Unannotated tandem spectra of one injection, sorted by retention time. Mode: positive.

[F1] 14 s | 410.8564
177.025 <999>
80.948 <979>
178.946 <868>
120.003 <460>
82.945 <364>
96.922 <147>
90.977 <121>
159.998 <118>
239.014 <109>
98.919 <101>
216.923 <90>
236.041 <89>
236.904 <89>
180.004 <76>
177.061 <69>
214.006 <68>
180.904 <67>
112.896 <67>
178.028 <66>
159.014 <56>
237.035 <55>
294.783 <42>

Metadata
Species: Mus musculus
MS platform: Q Exactive
Treatment: mono-colonized with Enterococcus faecium
Material: feces
Title: Mono-Colonized GF Reporter Mice
Accession: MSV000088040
